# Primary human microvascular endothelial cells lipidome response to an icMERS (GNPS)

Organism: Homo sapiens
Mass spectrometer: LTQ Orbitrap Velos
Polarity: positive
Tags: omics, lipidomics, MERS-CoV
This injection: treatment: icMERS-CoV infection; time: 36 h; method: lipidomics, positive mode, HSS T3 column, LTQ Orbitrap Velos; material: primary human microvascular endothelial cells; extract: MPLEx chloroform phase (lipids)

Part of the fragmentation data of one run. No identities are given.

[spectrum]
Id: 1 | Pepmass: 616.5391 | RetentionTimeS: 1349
140.1429 (rel. 0.11)
141.1463 (rel. 0.05)
460.4115 (rel. 0.01)
461.4134 (rel. 0.03)
462.4164 (rel. 0.02)
475.3985 (rel. 0.01)
476.4010 (rel. 0.03)
477.4037 (rel. 0.03)
502.4120 (rel. 0.03)
503.4125 (rel. 0.08)
504.4143 (rel. 0.06)
544.4942 (rel. 0.01)
601.5188 (rel. 0.01)
616.5386 (rel. 1.00)

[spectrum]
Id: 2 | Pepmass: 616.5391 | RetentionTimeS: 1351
140.0845 (rel. 0.05)
461.3919 (rel. 0.09)
462.4018 (rel. 0.06)
475.4482 (rel. 0.07)
476.4211 (rel. 0.26)
477.4044 (rel. 0.22)
502.4726 (rel. 0.26)
503.4337 (rel. 1.00)
504.3996 (rel. 0.79)
505.3997 (rel. 0.06)
598.4078 (rel. 0.11)
599.4091 (rel. 0.06)
601.6236 (rel. 0.04)
616.5479 (rel. 0.68)

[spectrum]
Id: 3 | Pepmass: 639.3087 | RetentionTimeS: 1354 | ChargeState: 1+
337.0225 (rel. 0.04)
338.0258 (rel. 0.04)
339.0275 (rel. 0.04)
369.1812 (rel. 0.06)
393.0852 (rel. 0.06)
394.0882 (rel. 0.11)
395.0901 (rel. 0.10)
471.1215 (rel. 0.04)
526.1819 (rel. 0.17)
527.1844 (rel. 0.36)
582.2436 (rel. 0.22)
583.2466 (rel. 1.00)
611.3240 (rel. 0.04)
639.3104 (rel. 0.14)

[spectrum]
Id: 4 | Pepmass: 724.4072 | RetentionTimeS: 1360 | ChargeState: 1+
309.3226 (rel. 0.32)
310.3786 (rel. 0.61)
637.4971 (rel. 0.37)
638.4609 (rel. 0.62)
647.4598 (rel. 0.26)
661.4155 (rel. 0.42)
664.5598 (rel. 0.34)
665.4449 (rel. 0.32)
666.4402 (rel. 0.36)
675.5323 (rel. 0.29)
688.5803 (rel. 0.22)
689.5134 (rel. 0.32)
690.7297 (rel. 0.21)
705.8904 (rel. 0.39)
706.6223 (rel. 1.00)
707.5946 (rel. 0.91)
715.7052 (rel. 0.97)
716.6079 (rel. 0.20)

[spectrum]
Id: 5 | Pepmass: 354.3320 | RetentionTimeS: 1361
109.1106 (rel. 0.05)
111.1408 (rel. 0.06)
123.1163 (rel. 0.04)
152.1404 (rel. 0.04)
192.2209 (rel. 0.04)
193.2242 (rel. 0.04)
239.2563 (rel. 0.03)
298.2878 (rel. 0.03)
301.3163 (rel. 0.04)
318.3747 (rel. 0.08)
319.3403 (rel. 0.36)
326.3977 (rel. 0.12)
336.3660 (rel. 0.45)
337.3600 (rel. 1.00)

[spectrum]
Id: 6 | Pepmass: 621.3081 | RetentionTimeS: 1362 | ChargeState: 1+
322.2643 (rel. 0.05)
353.1648 (rel. 0.09)
565.2424 (rel. 1.00)
566.2513 (rel. 0.21)
603.5356 (rel. 0.06)

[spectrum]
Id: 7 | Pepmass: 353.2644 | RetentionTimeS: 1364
81.1015 (rel. 0.09)
97.1298 (rel. 0.18)
109.1105 (rel. 0.71)
111.1071 (rel. 0.25)
123.1078 (rel. 0.54)
137.1121 (rel. 0.40)
149.1490 (rel. 0.09)
151.1599 (rel. 0.83)
165.1668 (rel. 0.42)
191.1691 (rel. 0.41)
193.2025 (rel. 0.63)
207.2062 (rel. 0.19)
291.3530 (rel. 0.10)
293.3022 (rel. 0.09)
307.3825 (rel. 0.09)
317.3222 (rel. 0.65)
335.3196 (rel. 1.00)
336.3259 (rel. 0.31)

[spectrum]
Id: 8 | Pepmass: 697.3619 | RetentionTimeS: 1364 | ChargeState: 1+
98.9630 (rel. 0.18)
102.1269 (rel. 0.19)
123.1152 (rel. 0.24)
265.9236 (rel. 0.17)
283.2615 (rel. 1.00)
285.1287 (rel. 0.17)
304.9310 (rel. 0.18)
309.2771 (rel. 0.47)
310.2813 (rel. 0.30)
340.0077 (rel. 0.25)
369.1813 (rel. 0.23)
382.8139 (rel. 0.21)
496.7581 (rel. 0.18)
582.6848 (rel. 0.15)
583.2623 (rel. 0.26)
639.3207 (rel. 0.30)
667.6784 (rel. 0.20)

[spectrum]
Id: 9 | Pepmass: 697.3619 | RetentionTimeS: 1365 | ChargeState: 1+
283.3118 (rel. 0.19)
323.2812 (rel. 0.45)
339.9783 (rel. 0.11)
591.5270 (rel. 0.05)
599.6449 (rel. 0.07)
609.6052 (rel. 0.05)
610.4392 (rel. 0.23)
621.4839 (rel. 0.05)
637.4547 (rel. 0.64)
638.4712 (rel. 0.15)
639.4055 (rel. 0.66)
641.5790 (rel. 0.09)
661.5938 (rel. 0.11)
662.4499 (rel. 0.05)
678.6292 (rel. 0.06)
679.5013 (rel. 0.52)
680.3977 (rel. 1.00)
688.5252 (rel. 0.21)

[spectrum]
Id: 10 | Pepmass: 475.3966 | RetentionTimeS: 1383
321.3320 (rel. 0.16)
363.2874 (rel. 0.56)
364.2751 (rel. 0.06)
403.3830 (rel. 0.05)
419.2336 (rel. 1.00)
457.3640 (rel. 0.05)
460.4012 (rel. 0.14)

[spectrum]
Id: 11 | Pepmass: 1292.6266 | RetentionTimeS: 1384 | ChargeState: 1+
656.5207 (rel. 0.19)
697.7486 (rel. 0.19)
787.5799 (rel. 0.21)
823.4118 (rel. 0.12)
850.4923 (rel. 0.14)
861.6601 (rel. 0.22)
912.7681 (rel. 0.50)
934.8287 (rel. 0.29)
974.7497 (rel. 0.81)
975.8521 (rel. 0.47)
1036.6544 (rel. 0.14)
1076.0826 (rel. 0.67)
1157.8508 (rel. 0.44)
1235.8982 (rel. 0.97)
1249.9012 (rel. 1.00)
1256.4227 (rel. 0.40)
1257.6731 (rel. 0.14)
1274.9285 (rel. 0.58)

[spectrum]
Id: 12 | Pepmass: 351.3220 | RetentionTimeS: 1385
109.0934 (rel. 0.13)
123.1027 (rel. 0.10)
127.1296 (rel. 0.13)
137.0982 (rel. 0.05)
149.1531 (rel. 0.04)
151.1106 (rel. 0.14)
163.1553 (rel. 0.04)
177.1852 (rel. 0.04)
191.1542 (rel. 0.11)
193.1789 (rel. 0.04)
239.1742 (rel. 0.91)
277.1651 (rel. 0.04)
293.2657 (rel. 0.33)
295.1663 (rel. 0.07)
305.3656 (rel. 0.04)
315.2800 (rel. 0.12)
333.2985 (rel. 1.00)
334.3036 (rel. 0.06)

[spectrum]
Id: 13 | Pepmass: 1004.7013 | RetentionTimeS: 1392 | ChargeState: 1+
309.2644 (rel. 0.48)
353.2564 (rel. 0.07)
441.3392 (rel. 0.06)
987.7271 (rel. 1.00)

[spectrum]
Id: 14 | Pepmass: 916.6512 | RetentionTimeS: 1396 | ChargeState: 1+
309.2502 (rel. 0.46)
353.3123 (rel. 0.06)
441.3755 (rel. 0.05)
637.3342 (rel. 0.14)
856.6552 (rel. 0.06)
899.6254 (rel. 1.00)

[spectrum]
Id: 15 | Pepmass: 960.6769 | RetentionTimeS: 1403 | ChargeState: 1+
309.2973 (rel. 0.49)
335.3475 (rel. 0.03)
353.2840 (rel. 0.07)
441.3350 (rel. 0.06)
900.7675 (rel. 0.04)
943.7271 (rel. 1.00)

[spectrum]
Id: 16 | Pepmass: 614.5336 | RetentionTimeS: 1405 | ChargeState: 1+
140.1429 (rel. 0.16)
363.2728 (rel. 0.01)
427.3030 (rel. 0.03)
460.4109 (rel. 0.06)
475.3976 (rel. 0.07)
484.3614 (rel. 0.02)
501.4131 (rel. 0.04)
502.4103 (rel. 0.09)
542.4887 (rel. 0.01)
581.4644 (rel. 0.01)
596.4860 (rel. 0.12)
599.5139 (rel. 0.01)
614.5333 (rel. 1.00)

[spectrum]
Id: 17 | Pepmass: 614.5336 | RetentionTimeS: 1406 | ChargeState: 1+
140.0970 (rel. 0.04)
460.4778 (rel. 0.11)
475.4056 (rel. 0.27)
501.5363 (rel. 0.10)
502.4049 (rel. 1.00)
503.4172 (rel. 0.11)
596.4901 (rel. 0.44)
597.4376 (rel. 0.09)
599.4794 (rel. 0.04)

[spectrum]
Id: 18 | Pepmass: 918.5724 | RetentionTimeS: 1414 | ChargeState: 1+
309.2756 (rel. 0.07)
310.2931 (rel. 0.06)
637.3478 (rel. 1.00)
900.6818 (rel. 0.12)
901.7060 (rel. 0.21)

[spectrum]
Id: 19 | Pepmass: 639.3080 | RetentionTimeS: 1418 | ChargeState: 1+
393.0847 (rel. 0.04)
394.0880 (rel. 0.08)
395.0899 (rel. 0.08)
526.1818 (rel. 0.14)
527.1841 (rel. 0.31)
582.2435 (rel. 0.22)
583.2465 (rel. 1.00)
639.3094 (rel. 0.16)

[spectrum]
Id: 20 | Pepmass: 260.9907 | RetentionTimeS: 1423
71.1001 (rel. 0.06)
85.0939 (rel. 0.07)
105.0757 (rel. 0.04)
109.1433 (rel. 0.09)
119.0856 (rel. 0.05)
123.1514 (rel. 0.12)
135.0758 (rel. 0.62)
151.1593 (rel. 0.19)
161.1279 (rel. 0.03)
184.1114 (rel. 0.04)
187.1945 (rel. 0.11)
189.2326 (rel. 0.04)
191.1555 (rel. 0.53)
201.2314 (rel. 0.11)
215.2509 (rel. 0.11)
225.2787 (rel. 0.05)
233.1764 (rel. 0.26)
243.2155 (rel. 1.00)

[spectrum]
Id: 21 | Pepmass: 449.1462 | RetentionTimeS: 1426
109.1117 (rel. 0.04)
123.1197 (rel. 0.04)
137.1233 (rel. 0.04)
271.2581 (rel. 0.04)
307.2332 (rel. 0.04)
327.2377 (rel. 0.06)
336.2984 (rel. 0.22)
337.3177 (rel. 0.14)
375.3407 (rel. 0.06)
389.4208 (rel. 0.15)
391.3018 (rel. 0.27)
393.1158 (rel. 0.74)
403.3475 (rel. 0.05)
413.3690 (rel. 0.10)
417.4229 (rel. 0.05)
430.4652 (rel. 0.05)
431.3751 (rel. 1.00)
432.3271 (rel. 0.11)

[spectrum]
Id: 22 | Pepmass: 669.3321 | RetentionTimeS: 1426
313.1189 (rel. 0.04)
369.1810 (rel. 0.42)
557.2043 (rel. 0.21)
613.2661 (rel. 1.00)
669.3285 (rel. 0.80)

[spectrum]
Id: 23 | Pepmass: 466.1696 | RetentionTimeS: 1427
95.0847 (rel. 0.04)
109.1006 (rel. 0.06)
123.1159 (rel. 0.05)
149.0589 (rel. 0.04)
149.1309 (rel. 0.03)
155.0099 (rel. 0.04)
210.1837 (rel. 0.06)
227.1992 (rel. 0.03)
294.3140 (rel. 1.00)
312.3243 (rel. 0.35)
392.2898 (rel. 0.07)
448.3196 (rel. 0.10)

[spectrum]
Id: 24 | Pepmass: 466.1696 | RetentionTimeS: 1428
410.3850 (rel. 0.04)
420.4937 (rel. 0.04)
421.4117 (rel. 0.06)
430.4861 (rel. 0.05)
431.4111 (rel. 0.03)
447.4312 (rel. 0.16)
448.4219 (rel. 1.00)
449.3885 (rel. 0.73)
457.4675 (rel. 0.19)

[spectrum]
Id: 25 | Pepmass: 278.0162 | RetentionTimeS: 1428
95.0848 (rel. 0.72)
97.9628 (rel. 0.51)
109.0999 (rel. 0.73)
109.1170 (rel. 0.51)
135.0790 (rel. 0.55)
149.1318 (rel. 0.77)
154.9466 (rel. 0.59)
165.0907 (rel. 1.00)
208.2578 (rel. 0.54)
268.8568 (rel. 0.54)

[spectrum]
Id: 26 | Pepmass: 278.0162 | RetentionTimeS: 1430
81.1067 (rel. 0.04)
113.1132 (rel. 0.05)
123.0191 (rel. 0.10)
125.1585 (rel. 0.04)
147.1871 (rel. 0.05)
163.1296 (rel. 0.04)
168.0758 (rel. 0.05)
176.1642 (rel. 0.09)
193.1883 (rel. 0.12)
204.2513 (rel. 0.10)
215.1744 (rel. 0.07)
220.2355 (rel. 0.07)
221.1317 (rel. 0.10)
222.1087 (rel. 0.28)
243.1540 (rel. 0.12)
259.2818 (rel. 0.16)
260.2881 (rel. 1.00)
261.1799 (rel. 0.41)

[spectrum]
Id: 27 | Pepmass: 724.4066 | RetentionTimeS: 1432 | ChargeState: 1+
100.9072 (rel. 0.05)
147.9991 (rel. 0.06)
184.0709 (rel. 0.08)
200.0106 (rel. 0.06)
201.7863 (rel. 0.06)
206.8981 (rel. 0.07)
251.2013 (rel. 0.06)
272.7595 (rel. 0.07)
297.2792 (rel. 0.16)
309.2776 (rel. 1.00)
310.9625 (rel. 0.07)
340.7735 (rel. 0.07)
361.6949 (rel. 0.07)
416.9970 (rel. 0.07)
539.2763 (rel. 0.09)
582.2378 (rel. 0.15)
604.3113 (rel. 0.07)
702.9771 (rel. 0.08)

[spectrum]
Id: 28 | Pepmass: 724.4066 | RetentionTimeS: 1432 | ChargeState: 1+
283.0809 (rel. 0.10)
297.3242 (rel. 0.07)
309.2383 (rel. 1.00)
310.2103 (rel. 0.14)
364.1379 (rel. 0.09)
619.4351 (rel. 0.06)
637.3221 (rel. 0.10)
638.3727 (rel. 0.48)
661.3823 (rel. 0.09)
665.6979 (rel. 0.06)
666.4760 (rel. 0.06)
678.9532 (rel. 0.06)
679.5921 (rel. 0.20)
688.6424 (rel. 0.07)
689.6545 (rel. 0.06)
706.5286 (rel. 0.31)
707.5087 (rel. 0.50)
715.7438 (rel. 0.12)

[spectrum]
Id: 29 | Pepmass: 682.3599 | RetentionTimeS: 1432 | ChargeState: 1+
337.0226 (rel. 0.09)
393.0850 (rel. 0.17)
469.1154 (rel. 0.05)
525.1785 (rel. 0.38)
581.2405 (rel. 1.00)
637.3038 (rel. 0.13)

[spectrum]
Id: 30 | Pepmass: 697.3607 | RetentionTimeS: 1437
309.2864 (rel. 0.28)
310.2636 (rel. 0.20)
637.4070 (rel. 0.06)
679.5675 (rel. 0.47)
680.5545 (rel. 1.00)

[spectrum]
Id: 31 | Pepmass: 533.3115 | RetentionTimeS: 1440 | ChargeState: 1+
378.3082 (rel. 0.06)
379.3810 (rel. 0.06)
392.2988 (rel. 0.09)
419.4259 (rel. 0.17)
420.2904 (rel. 0.62)
421.3103 (rel. 0.42)
445.4738 (rel. 0.06)
473.3600 (rel. 0.11)
474.3724 (rel. 0.05)
475.3846 (rel. 0.09)
477.3093 (rel. 0.10)
487.4805 (rel. 0.05)
497.4388 (rel. 0.10)
514.4534 (rel. 0.05)
515.3645 (rel. 1.00)
516.3781 (rel. 0.19)
518.4763 (rel. 0.05)
525.0314 (rel. 0.09)

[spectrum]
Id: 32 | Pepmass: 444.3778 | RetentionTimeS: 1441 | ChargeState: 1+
149.1439 (rel. 0.05)
221.2068 (rel. 0.07)
257.2585 (rel. 0.10)
318.2085 (rel. 0.33)
321.2006 (rel. 0.06)
333.2057 (rel. 0.09)
371.2967 (rel. 0.06)
381.3666 (rel. 0.09)
386.4350 (rel. 0.08)
387.3758 (rel. 0.14)
388.2769 (rel. 0.24)
389.2759 (rel. 0.12)
399.3760 (rel. 0.19)
408.3757 (rel. 0.05)
409.2448 (rel. 0.14)
426.3224 (rel. 0.74)
427.3106 (rel. 1.00)
435.2905 (rel. 0.08)

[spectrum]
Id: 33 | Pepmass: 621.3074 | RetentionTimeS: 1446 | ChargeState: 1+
565.3167 (rel. 1.00)
566.3097 (rel. 0.24)
603.5473 (rel. 0.04)
612.2811 (rel. 0.05)

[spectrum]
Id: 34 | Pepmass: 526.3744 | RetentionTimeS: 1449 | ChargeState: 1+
184.0419 (rel. 0.13)
185.1696 (rel. 0.06)
463.3925 (rel. 0.04)
465.1849 (rel. 0.04)
468.9997 (rel. 0.06)
470.1651 (rel. 0.21)
471.1845 (rel. 0.03)
508.3887 (rel. 1.00)
509.3439 (rel. 0.13)

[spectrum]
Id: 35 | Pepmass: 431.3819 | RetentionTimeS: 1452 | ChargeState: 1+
131.1130 (rel. 0.04)
147.1005 (rel. 0.04)
149.0834 (rel. 0.08)
163.1501 (rel. 0.12)
173.1618 (rel. 0.30)
191.1384 (rel. 0.10)
209.1575 (rel. 0.12)
226.2106 (rel. 0.08)
228.2003 (rel. 0.18)
244.1071 (rel. 1.00)
361.3544 (rel. 0.05)
375.2414 (rel. 0.23)
376.2228 (rel. 0.04)
386.3351 (rel. 0.06)
403.4305 (rel. 0.06)
413.3661 (rel. 0.30)
414.3270 (rel. 0.07)
431.3832 (rel. 0.30)

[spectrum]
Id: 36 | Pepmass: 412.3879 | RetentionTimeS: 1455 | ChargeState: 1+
269.2914 (rel. 0.06)
281.2750 (rel. 0.04)
289.3430 (rel. 0.04)
290.3416 (rel. 0.08)
300.2865 (rel. 0.05)
326.3489 (rel. 0.04)
338.3071 (rel. 0.05)
352.2782 (rel. 0.08)
353.2892 (rel. 0.06)
356.3040 (rel. 0.36)
357.2935 (rel. 0.09)
366.3597 (rel. 0.10)
367.3732 (rel. 0.19)
370.3040 (rel. 0.07)
376.3364 (rel. 0.13)
377.3777 (rel. 0.14)
394.3433 (rel. 1.00)
395.3820 (rel. 0.66)

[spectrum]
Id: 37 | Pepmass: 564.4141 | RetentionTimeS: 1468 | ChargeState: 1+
282.2908 (rel. 0.05)
309.3641 (rel. 0.10)
480.4124 (rel. 1.00)
481.4349 (rel. 0.10)
508.4182 (rel. 0.42)
509.3353 (rel. 0.06)
546.4372 (rel. 0.11)
547.4612 (rel. 0.55)

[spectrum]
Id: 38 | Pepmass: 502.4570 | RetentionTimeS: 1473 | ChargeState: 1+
140.1110 (rel. 0.08)
363.3463 (rel. 0.46)
389.3850 (rel. 0.07)
390.3632 (rel. 1.00)
391.0618 (rel. 0.04)
484.4146 (rel. 0.03)
485.3204 (rel. 0.04)

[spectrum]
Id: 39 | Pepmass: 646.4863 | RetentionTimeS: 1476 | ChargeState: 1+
475.4226 (rel. 0.10)
492.3810 (rel. 0.07)
517.4951 (rel. 0.04)
518.3991 (rel. 0.08)
534.3749 (rel. 1.00)
535.3742 (rel. 0.05)
541.4301 (rel. 0.12)
574.3676 (rel. 0.05)
585.6273 (rel. 0.04)
599.5161 (rel. 0.23)
600.5219 (rel. 0.06)
631.4780 (rel. 0.22)
637.7994 (rel. 0.03)

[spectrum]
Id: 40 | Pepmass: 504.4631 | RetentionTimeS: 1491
140.1677 (rel. 0.06)
141.1868 (rel. 0.05)
363.3396 (rel. 0.13)
364.3579 (rel. 0.40)
365.3327 (rel. 0.26)
390.3849 (rel. 0.33)
391.3857 (rel. 1.00)
392.3522 (rel. 0.56)
443.2772 (rel. 0.23)
459.2609 (rel. 0.29)
461.3265 (rel. 0.19)
486.3757 (rel. 0.12)
487.4347 (rel. 0.05)

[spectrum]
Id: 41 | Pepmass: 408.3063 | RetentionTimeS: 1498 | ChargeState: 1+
123.1096 (rel. 0.05)
151.1769 (rel. 0.05)
220.1939 (rel. 0.11)
221.1846 (rel. 0.52)
222.2527 (rel. 0.14)
249.2497 (rel. 0.20)
250.1772 (rel. 0.56)
266.1659 (rel. 0.42)
348.4244 (rel. 0.04)
350.3962 (rel. 0.05)
352.1808 (rel. 0.04)
362.3375 (rel. 0.39)
363.3499 (rel. 0.25)
372.4337 (rel. 0.07)
389.3502 (rel. 0.13)
390.3811 (rel. 0.65)
391.3674 (rel. 1.00)
406.3612 (rel. 0.23)

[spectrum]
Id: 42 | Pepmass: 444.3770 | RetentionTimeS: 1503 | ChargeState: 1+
123.0822 (rel. 0.09)
188.2167 (rel. 0.12)
221.2257 (rel. 0.09)
223.2493 (rel. 0.08)
257.3207 (rel. 0.20)
318.2912 (rel. 0.17)
369.2086 (rel. 0.11)
370.2893 (rel. 0.08)
371.1382 (rel. 0.09)
381.2715 (rel. 0.32)
387.0050 (rel. 0.13)
388.2911 (rel. 0.27)
389.2881 (rel. 0.28)
399.4244 (rel. 0.13)
408.2901 (rel. 0.08)
409.2809 (rel. 0.11)
426.3546 (rel. 0.88)
427.2966 (rel. 1.00)

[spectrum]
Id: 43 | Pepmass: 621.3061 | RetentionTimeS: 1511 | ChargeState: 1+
565.3124 (rel. 1.00)
566.2830 (rel. 0.28)
603.5446 (rel. 0.06)
612.3143 (rel. 0.08)

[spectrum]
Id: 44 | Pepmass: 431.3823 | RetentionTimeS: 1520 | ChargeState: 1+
95.0447 (rel. 0.06)
123.0869 (rel. 0.06)
149.1824 (rel. 0.08)
163.1296 (rel. 0.12)
173.1063 (rel. 0.30)
191.0616 (rel. 0.13)
209.1310 (rel. 0.19)
226.1673 (rel. 0.10)
228.1791 (rel. 0.21)
244.0871 (rel. 1.00)
311.2932 (rel. 0.28)
312.3118 (rel. 0.51)
375.1314 (rel. 0.33)
385.3697 (rel. 0.07)
386.3710 (rel. 0.07)
403.4317 (rel. 0.08)
413.3925 (rel. 0.45)
414.2940 (rel. 0.08)

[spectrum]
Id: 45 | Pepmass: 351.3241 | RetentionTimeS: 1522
95.1057 (rel. 0.05)
109.1233 (rel. 0.17)
111.1212 (rel. 0.06)
123.0756 (rel. 0.13)
137.1604 (rel. 0.07)
151.1704 (rel. 0.12)
165.2008 (rel. 0.09)
191.1855 (rel. 0.06)
239.1971 (rel. 0.09)
277.2993 (rel. 0.05)
291.2387 (rel. 0.05)
293.3046 (rel. 0.82)
295.2941 (rel. 0.08)
305.3458 (rel. 0.05)
309.3169 (rel. 0.17)
315.3188 (rel. 0.14)
333.3359 (rel. 1.00)
334.4054 (rel. 0.11)

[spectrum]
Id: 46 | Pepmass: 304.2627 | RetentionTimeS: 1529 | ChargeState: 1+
83.1101 (rel. 0.09)
99.1218 (rel. 0.10)
107.1155 (rel. 0.09)
123.1100 (rel. 0.13)
135.1521 (rel. 0.20)
138.1238 (rel. 0.10)
149.1750 (rel. 0.21)
163.0730 (rel. 0.12)
165.1543 (rel. 0.23)
192.2480 (rel. 0.13)
202.1501 (rel. 0.09)
203.1912 (rel. 0.12)
211.1521 (rel. 0.08)
220.1539 (rel. 0.16)
247.2482 (rel. 0.09)
269.2166 (rel. 0.10)
286.3393 (rel. 1.00)
287.1284 (rel. 0.85)

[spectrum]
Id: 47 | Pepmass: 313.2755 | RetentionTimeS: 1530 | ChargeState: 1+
81.1010 (rel. 0.26)
83.0979 (rel. 0.22)
85.1163 (rel. 0.10)
95.1077 (rel. 0.32)
109.0700 (rel. 0.30)
111.0840 (rel. 0.08)
123.1212 (rel. 0.23)
125.0758 (rel. 0.09)
137.1357 (rel. 0.17)
151.1664 (rel. 0.08)
221.2724 (rel. 0.11)
239.2226 (rel. 0.84)
257.2513 (rel. 1.00)
267.2496 (rel. 0.09)
268.2614 (rel. 0.36)
281.2079 (rel. 0.07)
285.2544 (rel. 0.43)
295.2140 (rel. 0.36)

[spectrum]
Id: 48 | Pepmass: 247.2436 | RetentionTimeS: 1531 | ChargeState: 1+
93.1278 (rel. 0.07)
95.1234 (rel. 0.21)
121.0804 (rel. 0.46)
123.1544 (rel. 0.22)
124.0855 (rel. 0.50)
125.0994 (rel. 0.06)
135.0997 (rel. 1.00)
149.1155 (rel. 0.88)
151.1248 (rel. 0.34)
163.1346 (rel. 0.92)
177.1449 (rel. 0.76)
179.1647 (rel. 0.05)
191.1638 (rel. 0.82)
201.2538 (rel. 0.05)
205.1657 (rel. 0.24)
219.0862 (rel. 0.26)
229.1476 (rel. 0.33)
230.2519 (rel. 0.05)

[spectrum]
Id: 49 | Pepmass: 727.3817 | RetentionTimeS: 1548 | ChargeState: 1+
133.0854 (rel. 0.16)
134.0888 (rel. 0.03)
177.1112 (rel. 0.03)
184.0726 (rel. 0.03)
369.1810 (rel. 0.22)
544.4035 (rel. 0.04)
557.2031 (rel. 0.13)
613.2659 (rel. 0.92)
669.3284 (rel. 1.00)
682.5031 (rel. 0.04)

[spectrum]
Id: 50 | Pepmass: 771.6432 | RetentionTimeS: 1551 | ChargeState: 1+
194.9125 (rel. 0.04)
297.2979 (rel. 0.03)
503.4022 (rel. 0.03)
553.0864 (rel. 0.03)
614.8912 (rel. 0.05)
630.6784 (rel. 0.05)
636.1987 (rel. 0.04)
659.5535 (rel. 0.10)
673.7025 (rel. 0.04)
683.5762 (rel. 0.05)
711.5235 (rel. 0.06)
713.4957 (rel. 0.07)
728.4384 (rel. 0.03)
736.5250 (rel. 1.00)
753.6794 (rel. 0.26)
754.5881 (rel. 0.18)
755.5079 (rel. 0.05)
762.5275 (rel. 0.05)

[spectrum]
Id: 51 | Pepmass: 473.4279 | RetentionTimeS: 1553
123.1228 (rel. 0.05)
283.2800 (rel. 0.05)
287.2119 (rel. 0.05)
343.2353 (rel. 0.03)
347.3435 (rel. 0.11)
362.3132 (rel. 0.18)
413.3893 (rel. 0.06)
415.4861 (rel. 0.05)
417.2846 (rel. 1.00)
418.3097 (rel. 0.10)
427.4086 (rel. 0.06)
428.3687 (rel. 0.04)
431.4216 (rel. 0.04)
439.4522 (rel. 0.04)
441.4203 (rel. 0.05)
445.4493 (rel. 0.05)
455.4015 (rel. 0.54)
456.3516 (rel. 0.33)

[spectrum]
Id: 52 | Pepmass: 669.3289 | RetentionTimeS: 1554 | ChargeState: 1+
181.0253 (rel. 0.10)
245.0928 (rel. 0.03)
283.1082 (rel. 0.03)
301.1549 (rel. 0.08)
313.1185 (rel. 0.08)
369.1810 (rel. 0.73)
501.1413 (rel. 0.04)
557.2042 (rel. 0.36)
613.2659 (rel. 1.00)
669.3284 (rel. 0.42)

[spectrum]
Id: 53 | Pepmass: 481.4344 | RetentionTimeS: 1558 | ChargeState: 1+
197.1372 (rel. 0.04)
239.2322 (rel. 0.04)
365.3574 (rel. 0.04)
375.4585 (rel. 0.04)
382.3279 (rel. 0.06)
393.4360 (rel. 0.14)
407.2606 (rel. 0.05)
417.4495 (rel. 0.09)
421.4308 (rel. 0.08)
423.4367 (rel. 0.10)
424.8598 (rel. 0.05)
435.3926 (rel. 0.17)
437.4970 (rel. 0.04)
445.4609 (rel. 0.19)
449.3744 (rel. 0.08)
462.8250 (rel. 0.06)
463.4673 (rel. 1.00)
464.4134 (rel. 0.32)

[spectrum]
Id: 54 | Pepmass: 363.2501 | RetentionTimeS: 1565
99.1004 (rel. 0.35)
123.1009 (rel. 0.08)
139.0539 (rel. 0.09)
149.0715 (rel. 0.27)
177.1692 (rel. 0.08)
195.2239 (rel. 0.08)
223.1881 (rel. 0.11)
237.2996 (rel. 0.13)
247.1106 (rel. 0.91)
251.1659 (rel. 0.82)
265.2566 (rel. 0.23)
279.2296 (rel. 0.09)
289.2486 (rel. 0.07)
293.2784 (rel. 0.14)
305.2708 (rel. 0.16)
307.2836 (rel. 0.31)
317.3566 (rel. 0.09)
345.3347 (rel. 1.00)

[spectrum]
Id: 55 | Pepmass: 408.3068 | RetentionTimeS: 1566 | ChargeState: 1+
123.1050 (rel. 0.11)
220.1773 (rel. 0.16)
221.1646 (rel. 0.98)
222.2041 (rel. 0.25)
249.2034 (rel. 0.37)
250.2029 (rel. 0.94)
266.1656 (rel. 0.76)
294.2372 (rel. 0.09)
334.4111 (rel. 0.14)
350.3737 (rel. 0.09)
352.3789 (rel. 0.12)
362.3350 (rel. 0.72)
363.2906 (rel. 0.29)
372.3500 (rel. 0.10)
389.4283 (rel. 0.12)
390.3825 (rel. 1.00)
391.3496 (rel. 0.22)
406.3290 (rel. 0.39)

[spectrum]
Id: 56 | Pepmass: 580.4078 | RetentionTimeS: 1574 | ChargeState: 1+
496.3935 (rel. 1.00)
497.3885 (rel. 0.07)
524.3985 (rel. 0.18)
525.2516 (rel. 0.08)
562.4627 (rel. 0.14)

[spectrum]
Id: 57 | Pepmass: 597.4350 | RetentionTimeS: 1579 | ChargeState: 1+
219.2724 (rel. 0.04)
495.3945 (rel. 0.05)
512.5652 (rel. 0.04)
513.4066 (rel. 0.11)
521.3029 (rel. 0.05)
537.4886 (rel. 0.05)
539.4048 (rel. 0.06)
540.6927 (rel. 0.03)
541.3447 (rel. 0.11)
562.4166 (rel. 0.03)
579.4889 (rel. 0.57)
580.4681 (rel. 1.00)

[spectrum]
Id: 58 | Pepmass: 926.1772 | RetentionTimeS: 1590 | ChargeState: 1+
340.0125 (rel. 0.11)
524.1198 (rel. 0.04)
552.1750 (rel. 1.00)
570.1810 (rel. 0.31)
909.1323 (rel. 0.09)

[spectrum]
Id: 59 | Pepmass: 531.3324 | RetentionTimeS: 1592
109.1007 (rel. 0.04)
140.1064 (rel. 0.12)
250.1776 (rel. 0.03)
265.1750 (rel. 0.05)
377.2998 (rel. 0.07)
404.2753 (rel. 0.08)
419.1944 (rel. 0.07)
419.2986 (rel. 1.00)
473.3913 (rel. 0.05)
475.2581 (rel. 0.37)

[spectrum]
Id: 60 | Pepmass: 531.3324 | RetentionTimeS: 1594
377.3270 (rel. 0.03)
419.3093 (rel. 1.00)
457.3449 (rel. 0.03)
473.5398 (rel. 0.13)
475.2998 (rel. 0.58)
512.8047 (rel. 0.04)
513.4902 (rel. 0.36)
514.4456 (rel. 0.07)
